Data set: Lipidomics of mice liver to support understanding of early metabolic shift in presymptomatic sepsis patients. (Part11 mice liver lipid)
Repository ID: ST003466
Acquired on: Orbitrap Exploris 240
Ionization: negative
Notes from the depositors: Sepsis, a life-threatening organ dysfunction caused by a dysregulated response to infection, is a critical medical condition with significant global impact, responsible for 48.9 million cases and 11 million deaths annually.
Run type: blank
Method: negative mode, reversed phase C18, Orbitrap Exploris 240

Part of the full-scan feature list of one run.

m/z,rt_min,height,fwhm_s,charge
504.135,20.74,5.1e4,122,-
478.390,20.74,4.6e4,49,-
494.245,20.74,4.2e4,24,-
657.827,20.75,4.4e4,12,-
417.899,20.75,4.0e4,12,-
381.868,20.75,3.8e4,8,-
239.067,20.75,3.3e4,9,-
766.786,20.75,3.2e4,5,-
398.886,20.75,3.1e4,8,-
801.818,20.76,4.9e4,24,-
925.766,20.76,4.8e4,61,-
783.835,20.76,3.4e4,8,-
344.135,20.76,3.1e4,3,-
712.757,20.76,2.7e4,5,-
229.921,20.77,4.9e4,32,-
858.763,20.77,4.3e4,6,-
522.914,20.77,4.1e4,12,-
678.805,20.77,4.1e4,5,-
727.813,20.77,3.7e4,10,-
454.926,20.77,3.5e4,14,-
519.839,20.77,3.5e4,7,-
951.770,20.77,3.3e4,5,-
339.912,20.77,3.2e4,8,-
375.910,20.77,2.9e4,7,-
282.941,20.78,5.1e4,10,-
597.134,20.78,5.0e4,21,-
518.823,20.78,3.6e4,10,-
400.926,20.78,3.4e4,5,-
369.904,20.78,2.6e4,4,-
1054.780,20.79,4.3e4,5,-
554.890,20.79,4.0e4,10,-
293.178,20.79,3.6e4,43,-
832.760,20.80,5.0e4,5,-
642.835,20.80,4.1e4,12,-
499.916,20.80,3.3e4,6,-
313.078,20.81,5.0e4,14,-
419.320,20.81,4.6e4,9,-
383.865,20.81,4.4e4,6,-
792.786,20.81,4.4e4,7,-
478.943,20.81,3.9e4,13,-
232.932,20.81,3.7e4,4,-
847.812,20.81,3.3e4,5,-
910.774,20.82,5.2e4,16,-
365.140,20.82,5.1e4,23,-
311.944,20.82,5.0e4,37,-
830.760,20.82,3.6e4,11,-
443.897,20.84,4.2e4,33,-
580.913,20.84,4.0e4,8,-
305.215,20.84,3.9e4,22,-
610.817,20.84,3.1e4,6,-
591.840,20.84,3.1e4,8,-
870.803,20.85,4.8e4,14,-
281.950,20.85,4.6e4,8,-
463.896,20.85,4.6e4,14,-
871.816,20.85,4.6e4,7,-
632.807,20.85,2.8e4,4,-
722.786,20.86,4.7e4,20,-
202.940,20.86,4.2e4,33,-
699.810,20.86,3.5e4,4,-
274.982,20.87,4.6e4,21,-
427.862,20.87,4.1e4,17,-
678.803,20.87,3.7e4,7,-
305.936,20.87,3.4e4,12,-
370.886,20.87,3.1e4,4,-
386.939,20.87,2.9e4,6,-
303.913,20.87,2.9e4,17,-
420.841,20.88,4.9e4,12,-
587.826,20.88,4.4e4,8,-
307.922,20.88,4.2e4,6,-
327.921,20.88,3.7e4,14,-
803.831,20.88,3.2e4,12,-
242.898,20.88,3.0e4,6,-
271.921,20.89,5.0e4,20,-
756.820,20.89,4.8e4,3,-
486.902,20.89,4.6e4,24,-
656.849,20.89,3.9e4,5,-
252.997,20.89,3.8e4,8,-
569.845,20.89,3.5e4,5,-
567.904,20.89,3.0e4,7,-
980.777,20.89,2.6e4,4,-
510.843,20.89,2.6e4,7,-
282.941,20.90,4.5e4,5,-
452.884,20.90,3.7e4,28,-
544.861,20.90,3.6e4,5,-
375.909,20.90,2.7e4,5,-
565.834,20.90,2.5e4,3,-
359.874,20.91,4.9e4,13,-
490.824,20.91,3.4e4,15,-
407.899,20.91,2.8e4,14,-
762.773,20.92,5.0e4,5,-
764.770,20.92,4.5e4,9,-
391.004,20.93,5.2e4,16,-
902.754,20.95,4.1e4,6,-
791.791,20.95,2.8e4,4,-
976.763,20.96,4.6e4,9,-
219.845,20.96,4.5e4,5,-
497.846,20.96,3.6e4,8,-
361.872,20.96,3.6e4,3,-
201.941,20.97,4.5e4,6,-
992.739,20.99,5.2e4,3,-
410.934,21.05,4.2e4,7,-
312.876,21.05,4.0e4,9,-
828.766,21.05,3.9e4,7,-
794.793,21.07,5.2e4,4,-
898.749,21.07,5.0e4,4,-
872.752,21.07,4.0e4,5,-
736.783,21.08,4.7e4,6,-
804.765,21.08,4.4e4,4,-
243.955,21.08,4.1e4,9,-
694.789,21.08,3.3e4,5,-
604.810,21.09,5.3e4,9,-
728.811,21.09,4.9e4,14,-
396.848,21.09,4.1e4,8,-
668.797,21.10,5.1e4,3,-
850.758,21.10,4.5e4,6,-
578.811,21.10,4.5e4,7,-
730.767,21.10,4.2e4,7,-
284.925,21.10,4.0e4,4,-
311.944,21.10,3.8e4,11,-
798.751,21.11,4.1e4,8,-
303.913,21.11,4.1e4,9,-
824.749,21.11,3.4e4,6,-
236.930,21.11,2.9e4,5,-
464.836,21.12,5.2e4,5,-
536.823,21.12,4.8e4,8,-
980.719,21.12,4.3e4,5,-
714.785,21.12,4.2e4,6,-
219.009,21.12,4.0e4,23,-
860.721,21.12,3.5e4,9,-
568.841,21.12,3.1e4,5,-
630.810,21.12,2.9e4,27,-
445.845,21.13,4.7e4,5,-
262.956,21.13,4.7e4,3,-
411.881,21.13,4.0e4,9,-
381.858,21.13,3.6e4,7,-
822.745,21.13,3.5e4,9,-
201.859,21.13,3.4e4,6,-
429.877,21.13,3.3e4,42,-
241.883,21.13,2.9e4,13,-
495.846,21.13,2.8e4,7,-
631.820,21.13,2.7e4,6,-
575.803,21.13,2.5e4,7,-
779.762,21.13,2.5e4,5,-
776.756,21.14,4.3e4,6,-
342.825,21.14,3.7e4,6,-
373.863,21.14,3.6e4,7,-
724.749,21.14,3.2e4,17,-
201.941,21.15,4.0e4,11,-
206.942,21.15,3.8e4,5,-
984.725,21.15,3.6e4,10,-
802.755,21.15,3.6e4,12,-
526.806,21.15,3.5e4,12,-
468.836,21.15,3.5e4,10,-
550.861,21.15,2.9e4,7,-
758.830,21.17,4.5e4,7,-
790.781,21.17,3.5e4,8,-
458.861,21.17,2.7e4,12,-
711.777,21.18,2.8e4,3,-
708.769,21.19,4.8e4,12,-
368.889,21.19,4.6e4,22,-
660.824,21.19,4.4e4,19,-
792.733,21.19,4.0e4,13,-
950.696,21.19,4.0e4,5,-
990.679,21.19,3.5e4,7,-
618.846,21.19,3.4e4,7,-
760.777,21.19,3.0e4,7,-
203.941,21.19,3.0e4,7,-
390.831,21.20,3.8e4,20,-
317.917,21.20,3.2e4,13,-
693.789,21.20,2.8e4,4,-
838.726,21.20,2.8e4,10,-
300.902,21.21,4.2e4,24,-
686.771,21.21,3.1e4,9,-
231.871,21.21,2.8e4,7,-
1000.697,21.21,2.8e4,8,-
550.798,21.21,2.7e4,5,-
362.878,21.22,5.0e4,26,-
870.738,21.22,3.4e4,9,-
244.895,21.22,2.7e4,6,-
458.819,21.23,4.4e4,14,-
640.781,21.23,4.1e4,14,-
537.858,21.23,3.4e4,8,-
796.737,21.23,3.4e4,13,-
702.752,21.23,3.3e4,15,-
754.760,21.23,2.6e4,8,-
238.891,21.23,2.6e4,15,-
305.875,21.23,2.5e4,7,-
690.843,21.25,5.2e4,22,-
774.807,21.25,4.9e4,16,-
764.785,21.25,4.8e4,22,-
770.740,21.25,3.6e4,9,-
842.794,21.26,3.6e4,16,-
916.738,21.26,3.3e4,11,-
504.807,21.26,3.1e4,11,-
910.721,21.28,5.3e4,15,-
572.794,21.28,3.5e4,14,-
906.713,21.28,3.2e4,11,-
858.708,21.28,2.8e4,6,-
538.892,21.28,2.6e4,9,-
718.732,21.29,3.2e4,12,-
